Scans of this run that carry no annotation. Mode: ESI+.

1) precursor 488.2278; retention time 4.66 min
<mz>226.1996 334.2618 370.2436 371.2466 372.2423 373.2451 406.2214 407.2236 408.2184 409.2210 410.2177 452.2468 488.2254</mz>
<intensity>2 3 76 19 23 4 100 28 72 14 7 7 7</intensity>

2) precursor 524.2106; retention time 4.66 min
<mz>363.2984 374.2601 432.2384 445.3079 452.2526 453.2570 460.2375 488.2319 489.2365 490.2307 491.2319 521.4366</mz>
<intensity>3 5 8 2 15 8 2 100 26 35 6 3</intensity>

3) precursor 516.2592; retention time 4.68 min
<mz>362.2977 363.3010 364.3050 398.2761 399.2783 400.2728 401.2767 434.2515 444.3036 445.3080 480.2819 481.2833 482.2774</mz>
<intensity>100 24 3 65 15 18 3 2 46 10 13 5 4</intensity>

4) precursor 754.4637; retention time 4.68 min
<mz>224.1473 262.1283 263.1311 376.2035 377.2061 400.2039 503.3079 504.3077 514.2765 515.2783 616.3936 617.3951 641.3781 754.4631</mz>
<intensity>3 12 2 15 3 3 7 2 7 2 10 3 5 100</intensity>

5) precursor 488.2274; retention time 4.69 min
<mz>370.2434 371.2462 372.2413 373.2437 406.2214 407.2248 408.2189 409.2222 410.2173 452.2496 453.2562 488.2286</mz>
<intensity>76 17 19 4 100 25 60 10 6 7 2 6</intensity>

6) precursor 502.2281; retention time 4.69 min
<mz>170.0426 182.0438 183.0482 196.0613 224.0584 252.0911 430.2736 466.2499 467.2524 468.2476 469.2497 502.2271</mz>
<intensity>6 30 3 5 7 3 6 100 28 35 8 9</intensity>

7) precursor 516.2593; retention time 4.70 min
<mz>362.2977 363.3016 398.2756 399.2789 400.2740 401.2755 434.2545 444.3029 445.3066 480.2803 481.2845 482.2797</mz>
<intensity>59 14 100 26 28 4 2 28 5 23 6 7</intensity>

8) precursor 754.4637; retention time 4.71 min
<mz>224.1474 262.1278 376.2033 377.2059 503.3051 504.3134 514.2783 515.2800 616.3921 617.3979 641.3793 751.5349 752.5403 754.4637</mz>
<intensity>5 15 15 3 10 2 9 3 12 5 5 4 3 100</intensity>

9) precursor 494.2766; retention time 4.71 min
<mz>162.0903 362.2980 363.3023 390.2930 398.2758 399.2793 400.2736 426.2715 427.2730 428.2695 434.2528 435.2578 436.2519 462.2493</mz>
<intensity>17 29 8 12 100 25 28 42 12 12 22 7 14 8</intensity>

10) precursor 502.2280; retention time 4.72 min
<mz>170.0424 182.0438 183.0458 196.0603 224.0563 401.2769 430.2745 464.1305 466.2503 467.2537 467.3044 468.2489 469.2513 502.2292</mz>
<intensity>6 34 5 7 8 9 8 6 100 32 3 33 7 6</intensity>

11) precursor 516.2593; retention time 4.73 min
<mz>362.2976 363.3017 398.2757 399.2791 400.2736 401.2768 444.3034 445.3081 480.2811 481.2849 482.2785</mz>
<intensity>31 8 100 26 29 4 12 3 23 6 7</intensity>

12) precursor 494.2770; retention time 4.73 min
<mz>102.0623 162.0906 362.2979 390.2942 398.2758 399.2792 400.2733 426.2716 427.2745 428.2690 434.2531 435.2570 436.2512 462.2492</mz>
<intensity>5 14 19 9 100 24 28 40 10 12 21 7 15 10</intensity>

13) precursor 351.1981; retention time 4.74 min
<mz>223.0700 225.0624 251.0672 252.0703 294.1245 295.1284 351.1977</mz>
<intensity>2 2 100 16 48 10 6</intensity>

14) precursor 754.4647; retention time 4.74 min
<mz>224.1478 262.1273 263.1315 376.2023 400.2003 503.3068 514.2725 515.2793 616.3940 617.3967 641.3748 751.5356 752.5385 754.4639</mz>
<intensity>4 12 2 14 2 9 7 3 12 4 4 23 12 100</intensity>

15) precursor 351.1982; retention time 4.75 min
<mz>223.0701 225.0625 251.0674 252.0707 294.1246 295.1289 351.1980</mz>
<intensity>3 2 100 18 42 9 5</intensity>

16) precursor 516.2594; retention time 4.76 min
<mz>362.2977 363.3016 398.2757 399.2794 400.2736 401.2767 434.2537 444.3027 480.2811 481.2840 482.2794</mz>
<intensity>17 4 100 26 29 5 2 7 22 6 7</intensity>

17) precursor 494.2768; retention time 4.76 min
<mz>102.0626 162.0905 362.2979 398.2758 399.2792 400.2734 426.2720 427.2749 428.2701 434.2530 435.2567 436.2513 462.2492 464.2468</mz>
<intensity>5 13 12 100 27 28 43 10 12 25 7 16 9 6</intensity>

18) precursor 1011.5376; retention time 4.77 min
<mz>398.2757 399.2788 400.2735 434.2553 444.3043 480.2817 481.2845 482.2800 483.2817 516.2592 517.2617 518.2567 519.2585 520.2556</mz>
<intensity>20 5 6 3 5 100 28 31 8 47 14 31 7 4</intensity>

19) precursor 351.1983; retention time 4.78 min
<mz>223.0703 225.0623 251.0674 252.0709 294.1245 295.1285 351.1979</mz>
<intensity>3 2 100 17 43 9 5</intensity>

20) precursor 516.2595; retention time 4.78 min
<mz>362.2977 398.2755 399.2792 400.2732 401.2765 434.2535 444.3042 480.2812 481.2843 482.2791</mz>
<intensity>8 100 26 30 5 2 2 26 7 8</intensity>

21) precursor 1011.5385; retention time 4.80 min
<mz>398.2759 399.2795 400.2734 434.2537 436.2512 480.2815 481.2846 482.2797 483.2823 516.2589 517.2624 518.2563 519.2597 520.2548</mz>
<intensity>20 5 6 3 2 100 27 31 8 53 15 31 8 5</intensity>

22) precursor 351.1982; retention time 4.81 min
<mz>223.0703 225.0620 251.0674 252.0710 294.1247 295.1288 351.1980</mz>
<intensity>3 2 100 17 41 8 5</intensity>

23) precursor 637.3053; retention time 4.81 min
<mz>147.0939 337.0148 393.0796 394.0838 469.1143 525.1782 526.1817 551.2635 552.2713 553.2759 581.2419 582.2457 583.2487 637.3055</mz>
<intensity>7 31 36 6 8 41 11 16 28 8 100 36 6 34</intensity>

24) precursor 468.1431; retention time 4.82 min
<mz>169.0347 182.0438 358.2119 394.1903 395.1937 396.1879 397.1905 430.1682 431.1717 432.1656 433.1687 434.1639 466.1458 468.1433</mz>
<intensity>10 9 4 78 20 27 6 100 25 63 16 12 8 8</intensity>

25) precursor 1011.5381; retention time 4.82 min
<mz>398.2761 399.2792 400.2740 434.2539 436.2520 480.2820 481.2852 482.2800 483.2829 516.2593 517.2629 518.2567 519.2602 520.2558</mz>
<intensity>21 5 7 3 2 100 27 31 8 51 14 31 8 5</intensity>

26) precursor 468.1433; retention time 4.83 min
<mz>169.0348 182.0440 358.2122 394.1904 395.1936 396.1878 397.1906 430.1680 431.1716 432.1655 433.1687 434.1635 466.1455 468.1427</mz>
<intensity>11 11 5 83 22 30 6 100 26 64 16 12 8 7</intensity>

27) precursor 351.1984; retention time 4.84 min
<mz>223.0703 225.0624 251.0674 252.0709 294.1247 295.1286 351.1977</mz>
<intensity>3 2 100 17 48 10 6</intensity>

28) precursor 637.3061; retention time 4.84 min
<mz>147.0939 337.0148 393.0797 394.0831 469.1132 525.1781 526.1810 551.2639 552.2709 553.2739 581.2416 582.2452 583.2479 637.3046</mz>
<intensity>8 32 38 7 8 43 12 11 28 8 100 34 6 30</intensity>

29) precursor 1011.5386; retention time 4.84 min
<mz>398.2758 399.2787 400.2733 434.2536 436.2511 480.2815 481.2850 482.2798 483.2819 516.2590 517.2625 518.2567 519.2599 520.2545</mz>
<intensity>21 5 6 4 2 100 26 31 7 52 15 31 9 5</intensity>

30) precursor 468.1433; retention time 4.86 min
<mz>169.0347 182.0438 358.2121 394.1902 395.1936 396.1877 397.1909 430.1681 431.1714 432.1655 433.1687 434.1634 466.1457 468.1430</mz>
<intensity>12 11 5 87 22 30 7 100 25 64 17 12 7 7</intensity>

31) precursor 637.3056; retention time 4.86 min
<mz>147.0938 239.0320 337.0148 393.0800 394.0834 469.1136 525.1778 526.1813 551.2639 552.2697 581.2421 582.2452 583.2477 637.3046</mz>
<intensity>7 5 29 34 6 8 41 12 11 9 100 34 6 35</intensity>

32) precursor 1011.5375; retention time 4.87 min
<mz>398.2763 399.2791 400.2737 434.2541 480.2819 481.2850 482.2800 483.2827 516.2594 517.2632 518.2568 519.2601 520.2558</mz>
<intensity>20 5 6 3 100 26 31 8 51 13 32 8 5</intensity>

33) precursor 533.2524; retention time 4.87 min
<mz>432.2365 434.2360 435.2377 462.2317 470.2125 487.2423 500.2159 501.2196 505.2562 515.2416 516.2449 517.2483 518.2286 533.2527</mz>
<intensity>4 11 4 5 3 3 10 4 9 100 39 7 4 95</intensity>

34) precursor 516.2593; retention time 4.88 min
<mz>362.2978 398.2760 399.2792 400.2738 401.2767 434.2539 480.2816 481.2850 482.2796</mz>
<intensity>6 100 25 29 5 2 22 6 7</intensity>

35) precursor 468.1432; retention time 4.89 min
<mz>169.0346 182.0438 358.2122 394.1903 395.1938 396.1877 397.1910 430.1681 431.1714 432.1657 433.1689 434.1636 466.1458 468.1431</mz>
<intensity>9 9 5 79 20 27 6 100 25 63 15 12 8 8</intensity>

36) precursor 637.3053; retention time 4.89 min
<mz>147.0938 337.0150 393.0801 394.0826 469.1137 525.1785 526.1821 550.2556 551.2630 552.2673 581.2422 582.2457 583.2496 637.3036</mz>
<intensity>8 35 37 8 9 45 12 22 52 24 100 32 6 48</intensity>

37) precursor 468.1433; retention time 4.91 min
<mz>169.0347 182.0439 358.2124 394.1902 395.1935 396.1877 397.1902 430.1679 431.1715 432.1653 433.1686 434.1635 466.1455 468.1430</mz>
<intensity>12 12 5 85 22 30 7 100 26 63 16 11 7 7</intensity>

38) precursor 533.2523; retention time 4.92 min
<mz>162.0907 432.2380 434.2357 435.2419 436.2364 462.2319 470.2133 472.2125 498.2092 500.2154 507.2730 515.2419 516.2450 533.2526</mz>
<intensity>9 16 48 21 13 21 19 10 9 10 14 92 36 100</intensity>

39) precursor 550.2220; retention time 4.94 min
<mz>396.2599 397.2639 398.2575 432.2379 433.2411 434.2353 435.2388 476.2175 478.2654 503.2416 514.2430 515.2464 516.2408 521.2523</mz>
<intensity>38 9 10 100 26 56 10 9 15 6 30 8 18 8</intensity>

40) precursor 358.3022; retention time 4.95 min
<mz>103.0242 105.0412 106.0447 122.0701 148.0528 190.1035 358.3016</mz>
<intensity>3 100 9 17 5 3 22</intensity>

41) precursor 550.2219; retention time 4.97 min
<mz>396.2604 397.2635 398.2588 432.2381 433.2420 434.2361 435.2389 476.2176 478.2659 503.2410 514.2432 515.2469 516.2411 521.2526</mz>
<intensity>36 9 9 100 25 56 10 7 14 5 30 7 17 6</intensity>

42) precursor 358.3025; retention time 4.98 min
<mz>79.0217 103.0252 105.0415 106.0452 122.0702 148.0527 190.1038 358.3019</mz>
<intensity>3 3 100 8 15 4 2 19</intensity>

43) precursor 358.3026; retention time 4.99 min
<mz>103.0257 105.0414 106.0447 122.0707 148.0527 204.1210 358.3022</mz>
<intensity>4 100 9 15 4 2 20</intensity>

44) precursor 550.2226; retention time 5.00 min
<mz>396.2602 397.2639 398.2588 432.2383 433.2416 434.2360 435.2389 476.2174 478.2654 503.2422 514.2438 515.2462 516.2408 521.2531</mz>
<intensity>36 9 10 100 25 57 11 12 17 9 32 9 19 11</intensity>

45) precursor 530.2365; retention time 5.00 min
<mz>162.0908 396.2605 432.2381 433.2421 434.2352 435.2393 460.2343 462.2316 468.2163 470.2129 472.2108 496.2114 498.2094 515.2416</mz>
<intensity>22 24 100 25 61 16 40 25 40 37 14 15 14 14</intensity>

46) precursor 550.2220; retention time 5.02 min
<mz>396.2599 397.2628 398.2590 432.2378 433.2413 434.2353 435.2389 436.2325 476.2175 478.2655 514.2429 515.2462 516.2405 521.2520</mz>
<intensity>40 10 10 100 26 55 11 5 7 15 28 7 17 5</intensity>

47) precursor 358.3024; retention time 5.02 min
<mz>103.0254 105.0415 106.0449 122.0701 148.0525 218.1369 358.3020</mz>
<intensity>4 100 8 17 4 2 22</intensity>

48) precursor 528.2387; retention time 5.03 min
<mz>162.0908 396.2595 424.2556 432.2378 433.2415 434.2351 435.2366 460.2329 461.2369 462.2311 468.2162 470.2136 496.2134 498.2086</mz>
<intensity>17 23 12 100 25 55 9 42 10 21 36 34 14 15</intensity>

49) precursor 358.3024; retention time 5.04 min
<mz>79.0215 103.0255 105.0414 106.0453 122.0700 148.0522 190.1044 358.3015</mz>
<intensity>3 4 100 8 15 4 2 17</intensity>

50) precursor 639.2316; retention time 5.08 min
<mz>497.1599 531.2380 551.2642 552.2673 559.2328 596.1757 597.1811 598.1775 599.1800 611.2352 613.2352 619.2914 637.3021 639.2300</mz>
<intensity>8 13 100 39 9 14 13 12 8 18 9 10 58 26</intensity>

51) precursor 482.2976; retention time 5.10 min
<mz>364.3134 365.3164 400.2915 401.2951 402.2896 403.2925 446.3207 482.2970</mz>
<intensity>36 9 100 28 32 6 5 6</intensity>

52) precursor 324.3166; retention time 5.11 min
<mz>71.0521 83.0535 88.0814 97.0712 107.0578 114.0639 142.0985 156.1161 170.1323 184.1502 198.1675 226.2019 254.2337 324.3161</mz>
<intensity>7 6 17 8 5 6 7 27 17 20 8 7 9 100</intensity>

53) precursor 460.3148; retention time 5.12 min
<mz>102.0625 144.0787 162.0908 364.3136 365.3170 392.3092 400.2916 401.2950 402.2892 408.2427 428.2869 429.2904 430.2855 460.3138</mz>
<intensity>6 6 14 26 6 9 100 30 35 11 37 11 14 6</intensity>

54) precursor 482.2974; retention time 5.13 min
<mz>364.3134 365.3166 400.2916 401.2949 402.2898 403.2927 482.2968</mz>
<intensity>19 5 100 28 32 6 6</intensity>

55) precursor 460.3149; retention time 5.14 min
<mz>102.0623 162.0908 364.3133 365.3170 392.3091 400.2914 401.2946 402.2891 403.2918 408.2426 428.2873 429.2905 430.2849 460.3144</mz>
<intensity>6 13 20 5 6 100 29 34 5 5 38 10 14 5</intensity>

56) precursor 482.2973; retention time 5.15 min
<mz>364.3130 365.3162 400.2915 401.2947 402.2892 403.2926 482.2974</mz>
<intensity>18 4 100 28 34 6 6</intensity>

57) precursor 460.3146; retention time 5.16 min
<mz>102.0623 144.0782 162.0907 364.3135 365.3174 392.3095 400.2914 401.2950 402.2893 403.2910 428.2872 429.2904 430.2854 460.3153</mz>
<intensity>6 4 13 19 5 7 100 30 34 6 38 11 13 5</intensity>

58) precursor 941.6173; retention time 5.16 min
<mz>364.3134 400.2916 401.2952 402.2896 403.2925 446.3192 447.3241 482.2969 483.3004 484.2948 485.2978</mz>
<intensity>3 45 11 14 3 12 3 100 27 31 7</intensity>

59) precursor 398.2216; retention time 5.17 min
<mz>126.0114 168.0264 169.0345 170.0402 182.0441 304.1974 362.2430 363.2465 364.2435 364.3131 398.2213</mz>
<intensity>8 4 13 3 10 4 100 22 4 2 66</intensity>

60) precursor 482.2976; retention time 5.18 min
<mz>364.3135 365.3169 400.2914 401.2950 402.2895 403.2922 446.3191 482.2970</mz>
<intensity>27 7 100 28 33 6 3 5</intensity>

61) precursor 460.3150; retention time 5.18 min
<mz>102.0623 144.0781 162.0910 364.3134 365.3162 392.3091 400.2914 401.2946 402.2895 403.2930 428.2871 429.2904 430.2849 460.3138</mz>
<intensity>8 5 14 35 9 11 100 30 35 6 39 10 14 5</intensity>

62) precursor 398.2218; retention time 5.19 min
<mz>126.0113 168.0261 169.0343 170.0412 182.0436 196.0596 304.1993 340.1768 362.2431 363.2462 364.2420 364.3127 398.2214</mz>
<intensity>10 4 17 3 12 2 5 3 100 23 5 3 89</intensity>

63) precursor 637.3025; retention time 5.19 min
<mz>503.2423 531.2368 532.2402 533.2526 535.2649 551.2633 552.2681 553.2725 559.2310 579.2589 595.2537 619.2894 620.2949 637.3020</mz>
<intensity>6 14 6 5 5 100 43 9 9 4 5 13 5 60</intensity>

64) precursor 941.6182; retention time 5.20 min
<mz>364.3141 400.2917 401.2945 402.2890 403.2922 446.3191 447.3229 482.2971 483.3010 484.2956 485.2982</mz>
<intensity>6 38 8 12 3 28 8 100 26 30 7</intensity>

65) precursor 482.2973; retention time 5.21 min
<mz>364.3132 365.3167 400.2915 401.2948 402.2896 403.2926 446.3195 482.2976</mz>
<intensity>36 9 100 28 34 6 4 6</intensity>

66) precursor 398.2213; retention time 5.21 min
<mz>126.0114 168.0261 169.0345 170.0406 182.0438 304.1982 362.2431 363.2466 364.2433 364.3135 398.2213</mz>
<intensity>7 3 13 3 12 4 100 22 7 5 60</intensity>

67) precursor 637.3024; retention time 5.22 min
<mz>503.2425 531.2390 535.2687 550.2546 551.2652 552.2691 553.2763 565.2443 579.2603 595.3268 607.2905 621.2791 621.2998 637.3030</mz>
<intensity>49 14 18 14 100 70 36 18 21 38 25 14 14 53</intensity>

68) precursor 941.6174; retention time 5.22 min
<mz>364.3131 365.3166 400.2912 401.2954 402.2894 403.2922 446.3197 447.3228 448.3253 482.2973 483.3007 484.2950 485.2984</mz>
<intensity>14 3 40 10 11 3 62 17 3 100 27 30 7</intensity>

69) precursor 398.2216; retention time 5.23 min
<mz>111.9944 126.0114 168.0259 169.0346 170.0406 182.0437 304.1992 362.2432 363.2466 364.2433 364.3125 398.2218</mz>
<intensity>2 9 4 16 5 10 5 100 22 5 5 75</intensity>

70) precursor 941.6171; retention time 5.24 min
<mz>364.3138 365.3167 400.2922 401.2948 402.2884 446.3194 447.3236 448.3257 482.2971 483.3004 484.2950 485.3012</mz>
<intensity>22 5 13 3 3 100 26 3 51 14 15 3</intensity>

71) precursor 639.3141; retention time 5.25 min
<mz>503.2424 504.2440 535.2678 551.2632 552.2703 553.2796 554.2810 565.2444 579.2606 595.3270 596.3295 607.2891 621.3024 639.3159</mz>
<intensity>36 14 15 17 29 51 18 12 18 100 40 17 21 73</intensity>

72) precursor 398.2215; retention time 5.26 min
<mz>109.0730 126.0113 168.0251 169.0343 170.0407 182.0434 238.1107 304.1975 362.2427 363.2476 364.2435 364.3129 365.3166 398.2210</mz>
<intensity>2 11 4 15 3 12 2 7 69 19 5 18 2 100</intensity>

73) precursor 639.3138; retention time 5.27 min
<mz>503.2407 504.2437 535.2667 552.2723 553.2787 554.2833 563.2998 579.2588 580.2610 595.3271 596.3298 607.2921 621.3055 639.3134</mz>
<intensity>32 14 11 19 54 21 10 16 9 100 41 11 17 67</intensity>

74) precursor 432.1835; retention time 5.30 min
<mz>126.0118 168.0272 169.0339 170.0397 182.0439 338.1614 360.2285 396.2057 397.2090 398.2043 399.2060 432.1833</mz>
<intensity>7 3 12 2 6 6 6 100 26 32 6 63</intensity>

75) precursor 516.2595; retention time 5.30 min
<mz>398.2757 399.2798 400.2725 434.2538 435.2570 436.2514 437.2552 438.2474 476.1159 477.1213 478.1154 480.2804 481.2854 516.2599</mz>
<intensity>55 15 18 100 27 61 11 5 3 4 6 9 3 9</intensity>

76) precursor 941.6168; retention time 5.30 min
<mz>364.3139 365.3173 400.2921 446.3199 447.3232 448.3263 482.2970 483.3000 484.2954 485.2997</mz>
<intensity>20 4 2 100 26 4 37 10 11 2</intensity>

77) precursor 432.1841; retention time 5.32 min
<mz>126.0118 168.0264 169.0347 170.0408 182.0434 338.1612 360.2281 396.2057 397.2093 398.2033 399.2065 432.1833</mz>
<intensity>7 3 13 2 7 5 6 100 25 33 6 65</intensity>

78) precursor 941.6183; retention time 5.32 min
<mz>364.3136 365.3172 400.2939 446.3195 447.3228 448.3254 482.2969 483.2994 484.2946 485.2986</mz>
<intensity>19 5 3 100 26 3 36 11 11 3</intensity>

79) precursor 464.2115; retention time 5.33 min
<mz>169.0345 182.0437 364.3131 365.3170 388.2603 389.2635 392.3093 393.3126 424.2378 425.2412 426.2355 427.2383 428.2361 462.2130</mz>
<intensity>8 5 11 8 21 11 4 3 63 49 100 27 6 7</intensity>

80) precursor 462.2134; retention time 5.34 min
<mz>126.0112 169.0346 182.0437 364.3136 365.3169 388.2606 389.2630 392.3097 400.2914 424.2382 425.2414 426.2360 427.2387 460.2160</mz>
<intensity>3 7 5 20 5 20 6 8 4 100 29 38 10 3</intensity>

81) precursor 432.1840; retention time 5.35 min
<mz>126.0117 168.0266 169.0343 170.0394 182.0438 338.1614 360.2262 396.2057 397.2086 398.2028 399.2057 432.1834</mz>
<intensity>8 3 12 3 6 4 6 100 25 34 6 58</intensity>

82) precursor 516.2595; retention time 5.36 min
<mz>398.2756 399.2798 400.2745 401.2749 434.2545 435.2574 436.2511 437.2557 438.2532 476.1171 477.1175 478.1173 480.2825 516.2606</mz>
<intensity>100 23 27 6 93 27 63 12 9 10 7 12 14 7</intensity>

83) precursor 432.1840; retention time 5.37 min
<mz>126.0112 168.0261 169.0346 170.0400 182.0440 338.1621 360.2280 396.2061 397.2094 398.2038 399.2065 432.1835</mz>
<intensity>7 3 13 3 8 5 7 100 26 30 5 58</intensity>

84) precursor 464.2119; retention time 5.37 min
<mz>169.0344 182.0437 364.3137 365.3164 388.2602 389.2635 392.3095 393.3118 424.2382 425.2413 426.2359 427.2389 428.2369 462.2134</mz>
<intensity>6 6 20 14 18 10 7 5 68 53 100 28 7 7</intensity>

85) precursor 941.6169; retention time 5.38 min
<mz>364.3139 365.3165 400.2923 446.3196 447.3223 448.3253 482.2974 483.2997 484.2959 485.2976</mz>
<intensity>21 5 2 100 25 3 35 10 11 2</intensity>

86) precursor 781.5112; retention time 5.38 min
<mz>413.2101 495.2892 554.3054 567.3126 568.3173 609.3582 665.4180 679.4025 707.4366 708.4376 709.4437 763.4968 764.5056 781.5076</mz>
<intensity>13 17 12 32 12 9 9 30 45 21 9 22 10 100</intensity>

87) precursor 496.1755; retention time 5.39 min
<mz>169.0343 182.0438 398.2748 422.2224 423.2256 424.2200 425.2231 458.2000 459.2028 460.1973 461.2003 462.1950 494.1780 496.1744</mz>
<intensity>7 6 4 61 17 21 5 100 26 64 16 12 7 6</intensity>

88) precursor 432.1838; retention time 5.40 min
<mz>111.9935 126.0113 168.0260 169.0345 182.0437 338.1628 360.2278 361.2328 396.2054 397.2096 398.2021 399.2082 432.1837</mz>
<intensity>3 6 3 13 8 5 5 3 100 19 29 6 50</intensity>

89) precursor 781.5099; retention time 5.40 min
<mz>413.2113 487.3688 495.2901 567.3121 665.4240 666.4307 679.4028 680.4047 695.4351 707.4376 708.4406 709.4383 763.4988 781.5112</mz>
<intensity>12 11 23 32 13 10 22 11 11 61 29 10 22 100</intensity>

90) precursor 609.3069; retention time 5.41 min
<mz>224.1480 476.2174 501.2236 521.2565 523.2667 539.2601 547.2286 549.2474 550.2512 551.2588 567.2531 581.3132 607.2951 609.3080</mz>
<intensity>5 6 9 5 22 13 5 56 30 11 6 6 8 100</intensity>

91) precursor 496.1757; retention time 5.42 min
<mz>169.0346 182.0440 386.2448 422.2227 423.2262 424.2199 425.2239 458.2003 459.2036 460.1978 461.2007 462.1957 494.1783 496.1758</mz>
<intensity>6 6 3 60 17 22 5 100 27 63 17 11 7 6</intensity>

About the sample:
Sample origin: Moorena bouillonii
Acquired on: impact HD
Study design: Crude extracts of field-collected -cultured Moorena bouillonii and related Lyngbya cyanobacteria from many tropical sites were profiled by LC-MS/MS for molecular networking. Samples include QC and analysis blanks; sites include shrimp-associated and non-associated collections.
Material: cyanobacterial biomass
Extract: dichloromethane-methanol (2:1)
Latitude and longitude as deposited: 10.57 N, 72.63 E
Setting: Lakshadweep Islands
Shrimp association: shrimp
Project: Moorena bouillonii extracts
MassIVE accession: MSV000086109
